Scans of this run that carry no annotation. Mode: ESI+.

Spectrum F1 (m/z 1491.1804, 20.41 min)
713.4946 27
731.5104 555
745.5608 24
760.5062 846
774.4952 92
914.5743 20
943.5374 999

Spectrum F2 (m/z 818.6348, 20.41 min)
184.0134 243
478.4051 22
677.4858 139
690.0357 30
758.6163 22
759.5638 186
760.6735 999
801.6718 33

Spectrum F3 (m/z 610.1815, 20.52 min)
147.0654 48
149.0447 161
221.0841 330
239.0948 93
266.9989 107
281.0509 212
285.0094 207
299.0612 146
326.9656 32
344.9765 36
355.0695 999
400.9841 156
415.0363 106
418.9952 44

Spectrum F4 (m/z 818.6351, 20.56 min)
184.0278 349
504.4185 80
505.3220 59
506.3299 98
507.4204 23
526.3176 37
633.5410 244
676.2175 126
677.4794 999
757.6594 27
759.4382 278
760.5663 859
775.4833 25
801.5831 41

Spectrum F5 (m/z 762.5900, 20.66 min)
184.0333 999
185.0303 353
186.0966 115
378.2557 71
385.3496 48

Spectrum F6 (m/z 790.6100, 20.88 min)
124.9996 37
184.0731 999
185.0767 405
186.0774 413
187.0812 82

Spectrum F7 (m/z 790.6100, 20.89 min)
184.0381 999
185.0548 474
186.0611 437
187.0262 114
187.9439 22
747.5394 21

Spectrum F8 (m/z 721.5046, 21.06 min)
124.1600 52
184.0731 999
185.0773 115
269.9982 50
280.2992 130
373.9699 57
495.2446 56

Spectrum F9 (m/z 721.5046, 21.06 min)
184.0454 999
281.2263 160
287.2632 86
465.3471 87
533.6040 86
561.3962 95
580.5096 346
596.4701 146
597.5970 202
619.4637 102
661.5482 139
663.4528 132
664.4351 117
721.4966 666

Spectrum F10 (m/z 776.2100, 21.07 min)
184.0538 999
185.0241 227
237.1111 274
238.0593 92
239.1039 121
311.1937 44
387.2224 93
390.3554 212
392.3589 40
504.1806 46
505.1909 80
651.5934 76
743.1880 51
758.6125 70

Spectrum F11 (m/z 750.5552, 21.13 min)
184.0426 899
185.0228 162
186.0354 78
361.2665 91
364.3446 169
387.3148 66
390.2981 563
392.3245 56
609.5871 80
625.5589 256
626.5531 999
663.4374 194
707.5577 204
732.6544 141

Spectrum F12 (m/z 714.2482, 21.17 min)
207.0197 55
223.0408 36
237.0404 999
311.0967 179
355.0527 79
371.0728 110
385.0362 64
429.0887 21
445.0203 56
459.0826 51
533.0751 35
607.0981 23

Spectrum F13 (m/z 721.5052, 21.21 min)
124.9997 26
184.0730 999
185.0767 276
186.0775 160

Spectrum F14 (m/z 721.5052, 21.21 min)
184.0154 999
185.0285 331
186.0788 215
479.3119 50
480.3636 35
596.7260 36
597.4913 52
661.5621 28
703.7316 39

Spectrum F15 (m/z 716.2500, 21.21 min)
184.0731 42
221.0848 24
237.0793 999
238.0798 253
239.0759 318
311.0982 42
313.0951 29

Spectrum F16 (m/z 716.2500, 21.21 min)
207.0178 58
237.0478 999
238.0366 382
239.0566 368
311.1559 147
313.0806 77
355.0528 42
357.0792 58
371.0530 75
373.1089 91
387.1353 49
447.1034 42
535.1313 65
575.4999 46

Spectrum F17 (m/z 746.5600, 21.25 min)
184.0211 999
184.9897 122
603.5042 92
604.5560 163
605.5184 979
727.6256 35
728.5864 121
746.5585 22

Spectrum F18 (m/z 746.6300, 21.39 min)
184.0620 999
185.0710 107
603.5154 23
604.6207 46
605.5600 290
728.6921 72

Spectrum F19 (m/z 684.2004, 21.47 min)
149.0449 283
207.0323 91
221.0844 445
225.0429 266
239.0952 126
266.9990 94
281.0512 200
285.0098 169
299.0616 114
341.0177 999
355.0701 670
359.0286 683
400.9846 168
429.0885 410

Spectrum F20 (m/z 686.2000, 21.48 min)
149.0447 524
221.0843 654
225.0429 393
341.0173 993
342.0179 579
343.0152 999
355.0699 677
356.0705 374
357.0673 677
359.0284 683
360.0288 416
361.0256 673
429.0882 253
431.0868 495

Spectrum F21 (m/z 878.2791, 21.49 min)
237.0333 216
311.0654 34
533.0834 22
607.1081 69
828.2962 145
829.1580 999

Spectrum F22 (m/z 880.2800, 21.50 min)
163.0606 40
207.0690 24
223.0634 40
237.0794 999
238.0799 249
239.0758 218
311.0982 57
312.0986 20

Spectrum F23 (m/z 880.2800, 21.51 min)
237.0545 150
238.1433 45
239.0553 42
609.1743 33
830.3564 159
831.1730 999

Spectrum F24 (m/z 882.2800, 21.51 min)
163.0602 56
207.0679 26
223.0635 39
224.0643 22
225.0595 30
237.0792 999
238.0799 443
239.0757 560
240.0769 100
241.0721 34
311.0977 48
312.0982 35
313.0954 39

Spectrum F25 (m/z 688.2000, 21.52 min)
149.0447 437
221.0841 364
223.0804 316
225.0430 285
341.0170 315
342.0181 353
343.0150 999
344.0158 404
345.0134 352
357.0675 545
360.0287 271
361.0258 704
362.0258 253
363.0239 258

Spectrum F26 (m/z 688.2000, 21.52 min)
342.0394 54
343.0208 155
344.0106 56
345.0144 52
355.0974 65
356.0811 72
357.0822 210
358.1053 92
359.0753 126
429.1201 184
430.0985 250
431.0765 999
432.0880 559
433.0736 915

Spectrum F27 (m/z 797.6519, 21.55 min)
184.0146 999
184.9650 22
198.0325 24
737.5099 52
738.5457 41
779.5955 213

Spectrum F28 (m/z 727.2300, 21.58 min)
179.9985 237
223.0606 285
279.0983 239
339.2410 273
392.6676 282
497.4090 232
581.4962 189
585.5659 306
644.5432 272
668.5251 221
671.7238 169
708.6390 523
709.5406 999
710.2399 120

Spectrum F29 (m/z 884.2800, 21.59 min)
237.0291 61
238.0365 35
239.0531 81
240.0354 36
611.1317 23
833.2328 27
834.2752 135
835.1392 999

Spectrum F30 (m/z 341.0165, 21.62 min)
281.1624 23
323.1673 24
324.9828 999
325.9900 193
327.0026 26

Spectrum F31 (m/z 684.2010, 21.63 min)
147.0656 97
149.0448 287
207.0321 107
221.0843 469
225.0428 257
239.0950 131
281.0512 187
285.0095 165
299.0616 117
341.0175 999
355.0698 655
359.0284 697
400.9843 166
429.0883 410

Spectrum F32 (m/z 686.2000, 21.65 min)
149.0448 527
221.0840 732
225.0429 307
341.0172 951
342.0181 581
343.0154 999
355.0692 684
356.0711 423
357.0672 678
359.0281 698
360.0282 406
361.0258 772
429.0893 311
431.0858 615

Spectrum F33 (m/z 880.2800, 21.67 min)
163.0604 45
223.0638 39
237.0793 999
238.0798 255
239.0758 223
311.0981 54
313.0963 24

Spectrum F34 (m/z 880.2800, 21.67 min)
237.0751 116
238.1767 35
239.0900 33
311.2036 25
609.2027 38
829.4064 47
830.5660 224
831.2220 999

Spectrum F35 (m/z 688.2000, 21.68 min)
149.0447 373
221.0841 391
223.0800 267
225.0427 238
341.0160 253
342.0174 332
343.0150 999
344.0145 342
345.0130 354
357.0674 565
359.0578 232
361.0254 537
362.0264 213
433.0851 219

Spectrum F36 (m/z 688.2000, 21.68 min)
342.1980 75
343.0626 157
345.1175 62
355.0998 49
356.0988 87
357.0683 206
358.1206 94
359.1011 124
361.0618 48
429.1497 165
430.1230 236
431.0824 999
432.1040 558
433.0710 793

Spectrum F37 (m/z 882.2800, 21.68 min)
163.0604 52
207.0695 25
223.0637 47
225.0583 23
237.0792 999
238.0798 434
239.0756 531
240.0770 118
241.0702 40
311.0982 46
312.1006 20
313.0936 35

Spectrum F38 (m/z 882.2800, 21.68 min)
236.9719 105
238.0008 61
239.0074 74
609.0891 28
610.0607 20
611.0885 25
831.2736 42
832.5056 277
833.1242 999

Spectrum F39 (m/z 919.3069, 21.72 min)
492.4291 239
493.4575 110
783.6810 72
818.6060 100
833.7416 90
834.6251 999
856.4069 150
858.5023 163
859.5878 297
860.6534 737
861.7354 502
893.5482 87
900.8079 205
901.7249 255

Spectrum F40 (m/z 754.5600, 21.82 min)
294.2430 20
361.2041 151
362.2059 262
363.1995 160
392.2315 622
393.2212 999
394.1996 535
613.4748 38
735.5236 41
736.4744 285

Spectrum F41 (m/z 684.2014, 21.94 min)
147.0655 90
149.0448 297
207.0322 92
221.0843 432
225.0427 266
239.0950 115
281.0510 188
285.0096 152
299.0617 111
341.0175 999
355.0698 652
359.0284 682
400.9844 139
429.0883 420

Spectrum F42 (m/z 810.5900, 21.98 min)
146.9817 804
184.0732 794
467.2538 32
605.5507 403
606.5536 45
626.5737 44
627.5311 999
628.5356 111
750.5659 54
751.5227 808
752.5292 99
810.5969 569

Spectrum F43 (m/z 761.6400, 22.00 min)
184.0400 999
185.0306 317
186.0141 132
743.5468 216

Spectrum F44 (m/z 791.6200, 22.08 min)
124.9997 42
184.0731 999
185.0767 305
186.0775 202

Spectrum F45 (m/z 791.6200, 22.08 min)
184.0104 999
185.0187 321
186.0215 169
503.7496 23
576.5394 33
602.5574 38
732.6347 53
762.1318 315

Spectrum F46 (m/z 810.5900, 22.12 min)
627.4857 220
750.8813 121
751.5010 999

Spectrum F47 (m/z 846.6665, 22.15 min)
184.0607 45
641.7488 29
661.6443 247
663.4709 34
689.6881 36
787.5178 645
788.5684 999
802.8059 28
811.6722 25
816.2482 123
817.0839 51
828.6528 53
833.7383 28
846.6780 85

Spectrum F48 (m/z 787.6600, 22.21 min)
183.9817 999
185.0139 236
185.9772 88
769.4846 238

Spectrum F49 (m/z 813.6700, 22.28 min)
183.9846 999
184.9616 257
186.0363 59
794.6299 80
795.5890 172

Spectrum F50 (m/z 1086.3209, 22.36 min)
267.0103 101
281.0868 299
299.0350 79
325.0243 88
340.9663 182
355.0936 999
371.1064 139
429.0208 802
445.1333 154
502.9685 542
519.1006 86
577.1380 106
1036.9562 891
1051.2312 252

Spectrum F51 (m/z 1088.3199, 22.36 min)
281.1048 159
355.1125 667
356.1422 188
357.1347 232
371.1514 117
429.1730 419
430.0513 142
431.1157 184
503.1288 210
504.0161 142
578.9968 124
1037.7372 237
1039.0776 999
1053.1880 165

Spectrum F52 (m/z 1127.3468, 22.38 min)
401.1719 147
498.1874 999
499.3271 147
500.2034 237
563.0971 247
635.0240 380
807.6887 925
808.6319 638
815.3726 147
1005.9504 269
1050.6304 180
1069.9471 199
1077.8759 181
1111.0372 313

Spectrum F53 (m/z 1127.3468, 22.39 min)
439.3838 315
498.4114 999
499.3007 389
807.7101 246
817.7075 215
831.1591 150
837.0644 131
842.1712 145
927.0497 159
1021.6937 185
1045.9686 133
1108.8571 668
1109.7648 188
1117.9586 188

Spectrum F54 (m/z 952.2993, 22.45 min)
237.0926 198
311.1193 29
607.1835 40
681.2034 81
902.2792 161
903.2202 999
903.8204 21

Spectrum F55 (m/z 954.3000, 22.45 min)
163.0604 43
207.0686 34
223.0638 53
237.0793 999
238.0799 260
239.0758 189
311.0977 58
312.0991 21

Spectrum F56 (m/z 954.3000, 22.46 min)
237.0133 148
237.9864 48
238.9925 29
609.0733 23
682.1775 28
683.1117 56
903.5629 46
904.3856 232
905.1248 999

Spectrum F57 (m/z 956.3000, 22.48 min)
163.0603 60
207.0691 24
223.0638 52
225.0599 30
237.0791 999
238.0797 437
239.0757 496
240.0774 78
241.0728 32
311.0974 52
312.0994 28
313.0948 39

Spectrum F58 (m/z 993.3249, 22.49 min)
399.1350 446
409.4007 265
485.8495 579
511.3655 235
537.3577 285
555.2068 671
759.5400 326
809.0222 266
930.4772 242
931.7180 253
933.6165 305
935.6224 999
975.6761 710
976.7049 487

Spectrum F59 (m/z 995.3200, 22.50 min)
626.4075 555
729.3995 999
808.4112 75
809.6952 312
833.6362 296
837.6866 222
861.6075 186
864.8664 583
936.5787 80
941.9288 217
977.5024 685

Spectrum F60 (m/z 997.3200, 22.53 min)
429.0718 313
429.9576 426
780.6960 401
790.0103 150
833.7392 184
835.7170 150
855.1701 222
903.6595 149
911.9744 558
912.6981 999
937.4822 247
939.7689 237
948.6657 145
968.8682 282

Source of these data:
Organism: Homo sapiens
Instrument: LTQ Velos ETD
This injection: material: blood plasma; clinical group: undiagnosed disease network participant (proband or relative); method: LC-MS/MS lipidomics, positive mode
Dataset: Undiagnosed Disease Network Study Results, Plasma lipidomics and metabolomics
